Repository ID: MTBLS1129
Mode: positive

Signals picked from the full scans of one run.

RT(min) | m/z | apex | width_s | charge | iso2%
5.01 | 231.907 | 9.1e3 | 24 | - | -
5.01 | 375.210 | 6.8e3 | 2 | - | -
5.01 | 273.955 | 6.4e3 | 16 | - | -
5.01 | 100.111 | 4.9e3 | 1 | - | -
5.02 | 167.013 | 1.8e4 | 107 | - | -
5.02 | 414.299 | 1.1e4 | 3 | 1 | -
5.02 | 239.966 | 9.7e3 | 152 | - | -
5.02 | 272.936 | 8.9e3 | 4 | - | -
5.02 | 176.554 | 4.4e3 | 25 | - | -
5.05 | 236.999 | 5.6e3 | 15 | - | -
5.09 | 289.292 | 6.2e3 | 2 | - | -
5.09 | 443.232 | 4.4e3 | 2 | - | -
5.09 | 142.976 | 3.6e4 | 236 | - | -
5.10 | 274.185 | 6.8e3 | 3 | - | -
5.11 | 535.204 | 2.0e4 | 2 | 1 | 106
5.11 | 318.107 | 1.3e4 | 3 | 1 | 48
5.11 | 237.002 | 5.2e3 | 5 | - | -
5.12 | 184.002 | 1.5e4 | 119 | - | -
5.13 | 158.961 | 1.2e4 | 117 | - | -
5.13 | 218.151 | 5.5e3 | 71 | - | -
5.14 | 255.945 | 1.5e4 | 3 | - | -
5.14 | 254.246 | 1.4e4 | 3 | 1 | -
5.16 | 214.252 | 1.4e4 | 3 | - | -
5.16 | 350.986 | 7.4e3 | 4 | - | -
5.16 | 348.990 | 6.6e3 | 4 | - | -
5.18 | 272.936 | 8.6e3 | 5 | - | -
5.18 | 177.954 | 4.6e3 | 28 | - | -
5.18 | 82.014 | 6.5e3 | 126 | - | -
5.19 | 256.299 | 6.4e3 | 2 | - | -
5.19 | 327.177 | 5.6e3 | 3 | - | -
5.19 | 419.236 | 5.0e3 | 2 | - | -
5.19 | 126.990 | 5.3e3 | 90 | - | -
5.20 | 134.117 | 6.2e3 | 124 | - | -
5.20 | 255.942 | 1.3e4 | 4 | - | -
5.20 | 288.287 | 4.5e3 | 3 | - | -
5.22 | 147.035 | 4.4e3 | 125 | - | -
5.23 | 344.281 | 3.3e4 | 2 | 1 | -
5.23 | 272.936 | 8.7e3 | 3 | - | -
5.24 | 185.114 | 7.8e3 | 124 | - | -
5.24 | 237.002 | 5.2e3 | 6 | - | -
5.25 | 110.008 | 1.7e4 | 106 | - | -
5.27 | 236.999 | 5.1e3 | 8 | - | -
5.27 | 282.903 | 4.6e3 | 17 | - | -
5.27 | 238.216 | 6.3e3 | 3 | - | -
5.28 | 839.662 | 5.0e3 | 3 | - | -
5.28 | 839.457 | 5.4e3 | 3 | - | -
5.29 | 231.907 | 7.0e3 | 8 | - | -
5.29 | 839.465 | 5.7e3 | 3 | - | -
5.29 | 255.945 | 1.4e4 | 8 | - | -
5.30 | 272.936 | 9.1e3 | 2 | - | -
5.32 | 174.127 | 2.5e4 | 3 | 1 | -
5.32 | 298.273 | 6.0e3 | 2 | 1 | -
5.34 | 324.234 | 1.3e4 | 2 | 1 | -
5.35 | 231.907 | 6.3e3 | 8 | - | -
5.36 | 256.954 | 4.4e3 | 15 | - | -
5.39 | 272.936 | 8.9e3 | 2 | - | -
5.39 | 199.188 | 6.4e3 | 97 | - | -
5.41 | 437.192 | 2.6e4 | 3 | 1 | -
5.41 | 255.945 | 1.5e4 | 11 | - | -
5.41 | 415.210 | 8.6e3 | 3 | 1 | -
5.41 | 453.167 | 8.4e3 | 3 | 1 | -
5.42 | 255.942 | 1.3e4 | 3 | - | -
5.42 | 61.008 | 8.0e3 | 124 | - | -
5.42 | 272.933 | 8.6e3 | 8 | - | -
5.42 | 370.293 | 7.3e3 | 2 | - | -
5.43 | 236.999 | 5.4e3 | 3 | - | -
5.43 | 167.549 | 4.7e3 | 117 | - | -
5.43 | 429.368 | 2.5e4 | 3 | 1 | -
5.43 | 268.261 | 4.8e3 | 2 | - | -
5.44 | 346.198 | 2.0e4 | 3 | 1 | -
5.44 | 73.532 | 5.0e3 | 121 | - | -
5.45 | 238.112 | 3.4e4 | 3 | 2 | -
5.45 | 159.076 | 1.0e4 | 2 | - | -
5.45 | 325.138 | 9.5e3 | 2 | 1 | -
5.45 | 307.127 | 7.8e3 | 3 | 1 | -
5.45 | 482.321 | 6.3e3 | 3 | 1 | -
5.45 | 230.122 | 5.7e3 | 3 | - | -
5.45 | 459.631 | 5.1e3 | 2 | - | -
5.45 | 521.218 | 5.1e3 | 3 | 1 | -
5.49 | 370.294 | 2.7e4 | 2 | 1 | -
5.49 | 337.235 | 5.4e3 | 5 | - | -
5.49 | 293.206 | 6.4e3 | 4 | - | -
5.50 | 468.307 | 3.6e4 | 3 | 1 | -
5.50 | 253.633 | 7.9e3 | 2 | - | -
5.50 | 104.106 | 6.1e3 | 3 | - | -
5.50 | 490.290 | 4.9e3 | 3 | - | -
5.50 | 393.308 | 4.4e3 | 3 | - | -
5.51 | 457.230 | 9.6e3 | 3 | 1 | -
5.51 | 298.043 | 3.0e4 | 1 | - | -
5.51 | 88.953 | 2.1e4 | 2 | - | -
5.51 | 188.919 | 1.0e4 | 1 | - | -
5.51 | 318.879 | 9.8e3 | 2 | - | -
5.51 | 231.910 | 7.4e3 | 6 | - | -
5.51 | 273.955 | 6.8e3 | 8 | - | -
5.51 | 100.111 | 4.6e3 | 2 | - | -
5.52 | 539.208 | 1.5e4 | 3 | 1 | -
5.53 | 318.301 | 2.5e4 | 3 | 1 | -
5.53 | 258.281 | 5.2e3 | 3 | - | -
5.54 | 531.265 | 6.6e3 | 3 | 1 | -
5.54 | 237.002 | 4.7e3 | 3 | - | -
5.54 | 256.168 | 4.6e3 | 4 | - | -
5.55 | 272.200 | 1.5e4 | 3 | 1 | -
5.56 | 459.377 | 7.7e3 | 3 | 1 | -
5.57 | 255.942 | 1.3e4 | 2 | - | -
5.58 | 272.936 | 8.5e3 | 3 | - | -
5.58 | 272.933 | 8.5e3 | 29 | - | -
5.60 | 255.945 | 1.3e4 | 11 | - | -
5.60 | 426.261 | 7.5e3 | 3 | 1 | -
5.61 | 382.317 | 1.8e4 | 3 | 1 | -
5.61 | 175.132 | 7.4e3 | 3 | - | -
5.62 | 353.075 | 1.8e4 | 2 | 1 | 9
5.62 | 490.290 | 3.6e4 | 3 | 1 | -
5.62 | 321.132 | 3.1e4 | 3 | 1 | -
5.62 | 337.435 | 2.8e4 | 3 | 1 | -
5.62 | 468.531 | 2.4e4 | 2 | - | -
5.62 | 552.259 | 2.2e4 | 2 | 1 | 6
5.62 | 262.637 | 1.4e4 | 3 | - | -
5.62 | 399.073 | 1.3e4 | 3 | - | -
5.62 | 295.608 | 1.2e4 | 2 | 2 | -
5.62 | 282.277 | 8.6e3 | 3 | - | -
5.62 | 569.249 | 7.1e3 | 3 | 1 | -
5.62 | 450.296 | 5.2e3 | 3 | - | -
5.62 | 105.033 | 5.1e3 | 3 | - | -
5.62 | 416.064 | 4.9e3 | 3 | 1 | -
5.62 | 287.621 | 4.6e3 | 3 | - | -
5.62 | 186.043 | 4.6e3 | 3 | - | -
5.63 | 492.303 | 5.8e3 | 3 | 1 | -
5.64 | 263.201 | 1.5e4 | 3 | 1 | -
5.64 | 396.309 | 6.1e3 | 3 | 1 | -
5.65 | 237.002 | 4.5e3 | 2 | - | -
5.65 | 452.278 | 7.4e3 | 3 | - | -
5.66 | 311.256 | 4.9e3 | 3 | - | -
5.67 | 350.256 | 5.4e3 | 5 | - | -
5.69 | 228.270 | 3.5e4 | 2 | - | -
5.69 | 542.324 | 5.7e3 | 3 | 1 | -
5.69 | 282.903 | 4.9e3 | 5 | - | -
5.70 | 231.907 | 6.5e3 | 16 | - | -
5.72 | 284.292 | 3.5e4 | 3 | 1 | -
5.72 | 266.284 | 1.3e4 | 3 | - | -
5.72 | 322.271 | 1.9e4 | 2 | 1 | -
5.72 | 252.269 | 1.1e4 | 2 | - | -
5.72 | 264.268 | 7.4e3 | 2 | - | -
5.73 | 354.283 | 5.4e3 | 10 | - | -
5.73 | 518.322 | 1.4e4 | 3 | 1 | 9
5.73 | 278.638 | 4.6e3 | 3 | - | -
5.74 | 149.059 | 1.0e4 | 3 | - | -
5.75 | 605.549 | 7.1e3 | 51 | - | -
5.76 | 416.336 | 1.8e4 | 3 | 1 | -
5.76 | 454.330 | 5.8e3 | 3 | 1 | -
5.77 | 454.325 | 5.6e3 | 3 | 1 | -
5.77 | 245.615 | 1.3e4 | 3 | - | -
5.77 | 447.182 | 1.2e4 | 3 | 1 | -
5.77 | 410.264 | 1.2e4 | 3 | 1 | -
5.77 | 434.266 | 7.1e3 | 3 | 1 | -
5.77 | 311.257 | 7.0e3 | 3 | - | -
5.78 | 474.258 | 1.0e4 | 3 | 1 | -
5.78 | 242.285 | 9.2e3 | 3 | 1 | -
5.78 | 490.223 | 9.1e3 | 3 | 1 | -
5.78 | 374.319 | 8.9e3 | 4 | - | -
5.79 | 242.282 | 9.1e3 | 4 | 1 | -
5.80 | 300.628 | 7.1e3 | 3 | - | -
5.80 | 532.277 | 5.0e3 | 3 | 1 | -
5.80 | 267.139 | 3.5e4 | 2 | - | -
5.80 | 578.276 | 3.1e4 | 3 | 1 | 7
5.80 | 308.615 | 1.6e4 | 3 | 2 | -
5.80 | 258.653 | 1.2e4 | 3 | - | -
5.80 | 595.264 | 1.0e4 | 3 | 1 | -
5.80 | 494.727 | 6.7e3 | 2 | - | -
5.80 | 317.111 | 5.3e3 | 3 | 2 | -
5.81 | 513.298 | 5.7e3 | 3 | 2 | -
5.81 | 236.999 | 5.1e3 | 21 | - | -
5.81 | 605.546 | 7.2e3 | 2 | - | -
5.82 | 258.278 | 1.9e4 | 3 | - | -
5.82 | 304.298 | 1.5e4 | 3 | 1 | -
5.82 | 502.290 | 1.1e4 | 5 | - | -
5.83 | 255.193 | 2.7e4 | 3 | - | -
5.83 | 482.323 | 1.9e4 | 3 | 1 | -
5.84 | 322.294 | 7.4e3 | 3 | 1 | -
5.85 | 277.236 | 9.2e3 | 3 | - | -
5.85 | 256.299 | 5.8e3 | 4 | - | -
5.86 | 321.265 | 2.6e4 | 3 | - | -
5.86 | 511.156 | 1.6e4 | 3 | 1 | -
5.86 | 527.131 | 8.9e3 | 3 | 1 | 12
5.86 | 366.321 | 5.0e3 | 3 | - | -
5.86 | 302.214 | 1.7e4 | 3 | 1 | -
5.87 | 267.139 | 2.2e4 | 5 | - | -
5.87 | 258.653 | 6.9e3 | 3 | - | -
5.88 | 494.549 | 2.7e4 | 3 | 1 | -
5.88 | 337.273 | 5.6e3 | 11 | - | -
5.88 | 275.644 | 1.3e4 | 3 | - | -
5.88 | 478.292 | 1.0e4 | 3 | 1 | -
5.89 | 415.352 | 1.3e4 | 3 | 1 | -
5.90 | 361.273 | 7.0e3 | 7 | - | -
5.90 | 568.336 | 4.4e3 | 3 | 1 | -
5.91 | 279.647 | 3.0e4 | 3 | - | -
5.91 | 542.320 | 1.2e4 | 3 | 1 | -
5.91 | 604.287 | 5.7e3 | 2 | 1 | -
5.92 | 545.340 | 7.4e3 | 3 | 1 | -
5.92 | 544.338 | 3.2e4 | 3 | 1 | 5
5.92 | 291.646 | 9.9e3 | 3 | 2 | -
5.92 | 291.196 | 6.4e3 | 3 | - | -
5.93 | 291.192 | 6.2e3 | 2 | - | -
5.93 | 231.907 | 5.6e3 | 5 | - | -
5.93 | 442.352 | 1.1e4 | 3 | 1 | -
5.94 | 255.945 | 1.3e4 | 29 | - | -
5.95 | 255.942 | 1.2e4 | 3 | - | -
5.95 | 786.597 | 4.9e3 | 39 | - | -
5.96 | 260.638 | 3.1e4 | 3 | 2 | -
5.96 | 504.304 | 1.4e4 | 4 | 1 | -
5.96 | 269.643 | 5.3e3 | 3 | - | -
5.96 | 302.616 | 4.8e3 | 3 | - | -
5.96 | 261.137 | 7.7e3 | 3 | - | -
5.96 | 566.276 | 6.8e3 | 3 | 1 | -
5.96 | 527.291 | 4.6e3 | 2 | - | -
5.96 | 301.215 | 4.4e3 | 3 | - | -
5.97 | 526.291 | 1.6e4 | 3 | 1 | -
5.97 | 570.280 | 6.3e3 | 4 | 1 | -
5.98 | 302.214 | 2.2e4 | 3 | 1 | -
5.99 | 303.648 | 1.6e4 | 3 | 2 | -
5.99 | 473.195 | 1.8e4 | 4 | 1 | -
5.99 | 258.623 | 1.3e4 | 3 | 2 | -
5.99 | 500.272 | 1.1e4 | 3 | 1 | -
5.99 | 516.238 | 9.0e3 | 2 | 1 | -
5.99 | 337.272 | 8.6e3 | 3 | 1 | -
5.99 | 590.317 | 8.2e3 | 4 | 1 | -
5.99 | 524.274 | 8.0e3 | 3 | - | -
5.99 | 460.279 | 7.1e3 | 2 | 1 | -
5.99 | 540.240 | 5.1e3 | 2 | 1 | -
6.00 | 479.186 | 1.2e4 | 4 | - | -
6.00 | 497.197 | 1.0e4 | 3 | 1 | -
6.00 | 361.272 | 9.1e3 | 4 | 1 | -
6.00 | 349.101 | 4.5e3 | 5 | - | -
6.01 | 603.292 | 2.6e4 | 4 | - | -
6.01 | 659.247 | 1.5e4 | 5 | - | -
6.01 | 643.278 | 1.3e4 | 4 | 1 | 40
6.01 | 457.398 | 1.0e4 | 3 | 1 | -
6.01 | 455.185 | 4.9e3 | 4 | - | -
6.01 | 547.285 | 4.5e3 | 4 | - | -
6.01 | 188.919 | 1.4e4 | 2 | - | -
6.01 | 231.907 | 7.5e3 | 10 | - | -
6.01 | 100.111 | 4.8e3 | 1 | - | -
6.01 | 273.955 | 4.5e3 | 4 | - | -
6.02 | 330.126 | 1.7e4 | 4 | 2 | -
6.02 | 627.295 | 1.1e4 | 2 | - | -
6.02 | 314.306 | 5.1e3 | 3 | - | -
6.02 | 520.752 | 3.3e4 | 2 | - | -
6.02 | 271.660 | 2.9e4 | 3 | 2 | -
6.02 | 321.624 | 2.8e4 | 3 | 1 | -
6.02 | 459.355 | 2.3e4 | 3 | - | -
6.02 | 539.313 | 2.3e4 | 2 | 2 | -
6.02 | 621.284 | 1.8e4 | 3 | 1 | -
6.02 | 558.293 | 1.6e4 | 2 | - | -
6.02 | 483.248 | 1.4e4 | 2 | - | -
6.02 | 520.873 | 1.3e4 | 2 | - | -
6.02 | 628.293 | 1.3e4 | 3 | 1 | -
6.02 | 544.576 | 1.1e4 | 2 | - | -
6.02 | 313.635 | 1.1e4 | 3 | 2 | -
6.02 | 551.310 | 1.0e4 | 2 | 2 | -
6.02 | 542.558 | 8.7e3 | 2 | - | -
6.02 | 588.313 | 6.8e3 | 3 | 1 | -
6.02 | 283.657 | 6.8e3 | 3 | 2 | -
6.02 | 333.624 | 5.9e3 | 3 | 2 | -
6.02 | 582.297 | 4.9e3 | 2 | - | -
6.03 | 319.194 | 5.7e3 | 4 | - | -
6.03 | 327.076 | 5.0e3 | 3 | 1 | -
6.03 | 589.797 | 4.6e3 | 3 | - | -
6.03 | 436.281 | 9.5e3 | 5 | - | -
6.05 | 605.549 | 7.3e3 | 27 | - | -
6.06 | 370.354 | 6.7e3 | 70 | - | -
6.08 | 282.903 | 4.4e3 | 14 | - | -
6.09 | 330.336 | 1.1e4 | 3 | 1 | -
6.10 | 167.013 | 1.3e4 | 15 | - | -
6.10 | 386.326 | 1.1e4 | 3 | 1 | -
6.10 | 272.936 | 7.2e3 | 3 | - | -
6.10 | 466.291 | 8.1e3 | 3 | 1 | -
6.11 | 236.999 | 4.4e3 | 13 | - | -
6.12 | 235.169 | 2.1e4 | 3 | 1 | -
6.12 | 573.173 | 1.6e4 | 2 | 1 | -
6.12 | 272.933 | 7.3e3 | 8 | - | -
6.13 | 273.646 | 1.2e4 | 3 | 2 | -
6.13 | 479.262 | 6.3e3 | 2 | - | -
6.13 | 528.307 | 4.8e3 | 3 | 1 | -
6.14 | 365.135 | 1.7e4 | 2 | 1 | -
6.14 | 530.320 | 5.7e3 | 5 | - | -
6.14 | 376.330 | 4.7e3 | 3 | 1 | -
6.14 | 246.623 | 1.3e4 | 3 | - | -
6.14 | 492.241 | 5.8e3 | 2 | - | -
6.15 | 81.521 | 2.3e4 | 121 | - | -
6.15 | 476.273 | 8.5e3 | 3 | 1 | -
6.15 | 340.322 | 5.8e3 | 7 | - | -
6.15 | 449.195 | 5.8e3 | 3 | - | -
6.15 | 786.598 | 5.2e3 | 13 | - | -
6.15 | 570.354 | 2.2e4 | 3 | 1 | -
6.15 | 546.354 | 1.4e4 | 3 | 1 | -
6.15 | 314.275 | 8.7e3 | 3 | - | -
6.15 | 304.654 | 6.4e3 | 3 | 2 | -
6.15 | 319.225 | 4.5e3 | 2 | - | -
6.16 | 571.355 | 5.6e3 | 3 | - | -
6.16 | 462.298 | 1.5e4 | 3 | 1 | -
6.17 | 515.314 | 3.5e4 | 2 | 2 | -
6.17 | 603.296 | 2.2e4 | 3 | 1 | -
6.17 | 518.550 | 2.2e4 | 2 | - | -
6.17 | 268.660 | 1.9e4 | 3 | 2 | -
6.17 | 478.327 | 1.8e4 | 3 | 1 | -
6.17 | 496.856 | 1.6e4 | 2 | - | -
6.17 | 459.250 | 1.5e4 | 3 | 1 | -
6.17 | 301.634 | 1.3e4 | 3 | 2 | -
6.17 | 280.170 | 1.1e4 | 2 | 2 | -
6.17 | 259.661 | 6.1e3 | 2 | - | -
6.17 | 586.305 | 5.8e3 | 3 | 1 | -
6.17 | 496.744 | 3.6e4 | 2 | - | -
6.17 | 309.624 | 3.4e4 | 3 | 2 | -
6.17 | 534.295 | 2.8e4 | 2 | 1 | 10
6.17 | 597.282 | 2.4e4 | 3 | 1 | -
6.17 | 240.099 | 2.3e4 | 3 | 1 | -
6.17 | 336.221 | 1.6e4 | 3 | 1 | -
6.17 | 459.245 | 1.4e4 | 2 | - | -
6.17 | 564.314 | 1.1e4 | 3 | - | -
6.17 | 295.194 | 6.7e3 | 3 | - | -
6.17 | 318.621 | 6.6e3 | 3 | - | -
6.17 | 277.154 | 5.6e3 | 3 | - | -
6.17 | 269.647 | 5.3e3 | 2 | - | -
6.17 | 318.116 | 5.3e3 | 2 | - | -
6.17 | 356.528 | 4.8e3 | 2 | - | -
6.17 | 507.321 | 4.8e3 | 2 | 2 | -
6.17 | 665.261 | 4.8e3 | 3 | 1 | -
6.18 | 452.321 | 1.9e4 | 3 | 1 | -
6.19 | 291.230 | 5.0e3 | 3 | - | -
6.20 | 426.346 | 5.8e3 | 3 | - | -
6.21 | 225.911 | 5.1e3 | 106 | - | -
6.21 | 124.087 | 3.1e4 | 76 | - | -
6.22 | 99.513 | 5.3e3 | 55 | - | -
6.22 | 332.332 | 1.0e4 | 3 | 1 | -
6.23 | 231.907 | 4.8e3 | 6 | - | -
6.23 | 184.002 | 1.0e4 | 3 | - | -
6.24 | 359.189 | 2.3e4 | 2 | 1 | -
6.24 | 285.221 | 2.3e4 | 3 | 1 | -
6.24 | 504.308 | 2.2e4 | 3 | 1 | -
6.24 | 343.222 | 1.2e4 | 3 | 1 | -
6.24 | 341.178 | 9.1e3 | 3 | 1 | -
6.24 | 840.566 | 7.1e3 | 3 | 1 | -
6.24 | 478.321 | 6.5e3 | 3 | - | -
6.24 | 301.073 | 4.4e3 | 12 | - | -
6.24 | 267.210 | 6.1e3 | 3 | - | -
6.24 | 505.309 | 6.0e3 | 3 | - | -
6.25 | 796.542 | 2.7e4 | 3 | 1 | 11
6.25 | 801.499 | 5.2e3 | 3 | 1 | -
6.25 | 125.083 | 4.4e3 | 14 | - | -
6.26 | 327.232 | 1.0e4 | 3 | 1 | -
6.26 | 630.306 | 7.0e3 | 2 | 1 | -
6.26 | 284.668 | 5.2e3 | 3 | - | -
6.26 | 757.468 | 1.9e4 | 3 | 1 | 9
6.26 | 334.631 | 4.5e3 | 3 | 2 | -
6.27 | 548.299 | 1.2e4 | 3 | 1 | -
6.27 | 316.230 | 3.2e4 | 3 | 1 | -
6.27 | 336.309 | 2.7e4 | 2 | 1 | -
6.27 | 151.097 | 1.1e4 | 2 | - | -
6.27 | 538.245 | 1.1e4 | 2 | 1 | -
6.27 | 329.208 | 8.4e3 | 3 | - | -
6.27 | 401.286 | 6.9e3 | 3 | 1 | -
6.27 | 555.235 | 6.3e3 | 2 | - | -
6.27 | 165.104 | 5.2e3 | 2 | - | -
6.27 | 390.334 | 4.7e3 | 2 | - | -
6.27 | 560.223 | 4.5e3 | 2 | - | -
6.28 | 255.628 | 1.9e4 | 2 | 2 | -
6.28 | 473.269 | 1.7e4 | 2 | 2 | -
6.28 | 454.679 | 1.6e4 | 2 | - | -
6.28 | 714.442 | 1.3e4 | 4 | 1 | -
6.28 | 490.224 | 1.3e4 | 3 | 1 | -
6.28 | 380.335 | 1.1e4 | 2 | - | -
6.28 | 375.204 | 7.1e3 | 4 | 1 | -
6.28 | 691.461 | 5.8e3 | 3 | - | -
6.28 | 510.216 | 4.9e3 | 3 | - | -
6.28 | 729.417 | 4.4e3 | 4 | - | -
6.28 | 247.125 | 2.1e4 | 2 | - | -
6.28 | 282.277 | 9.3e3 | 3 | - | -
6.28 | 433.230 | 7.5e3 | 3 | 1 | -
6.28 | 472.213 | 7.4e3 | 3 | - | -
6.28 | 945.522 | 7.1e3 | 2 | - | -
6.28 | 431.188 | 4.5e3 | 4 | - | -
6.29 | 603.299 | 1.9e4 | 2 | - | -
6.29 | 259.147 | 8.7e3 | 2 | - | -
6.29 | 450.358 | 2.3e4 | 3 | 1 | -
6.29 | 486.300 | 1.7e4 | 2 | 2 | -
6.29 | 513.261 | 1.6e4 | 3 | 2 | -
6.29 | 647.433 | 9.8e3 | 4 | - | -
6.29 | 993.115 | 8.2e3 | 2 | 1 | -
6.29 | 505.279 | 7.6e3 | 2 | 2 | -
6.29 | 540.319 | 7.2e3 | 5 | 2 | -
6.29 | 971.592 | 6.2e3 | 2 | 1 | -
6.29 | 463.763 | 5.5e3 | 3 | 2 | -
6.29 | 343.197 | 4.7e3 | 3 | - | -
6.30 | 752.944 | 7.5e3 | 3 | - | -
6.30 | 472.769 | 7.2e3 | 3 | - | -
6.30 | 474.751 | 4.5e3 | 4 | - | -
6.31 | 177.958 | 2.1e4 | 4 | - | -
6.31 | 565.784 | 1.6e4 | 4 | 2 | -
6.31 | 482.736 | 1.4e4 | 3 | 2 | -
6.31 | 997.676 | 9.5e3 | 3 | 1 | -
6.31 | 366.336 | 8.7e3 | 3 | 1 | -
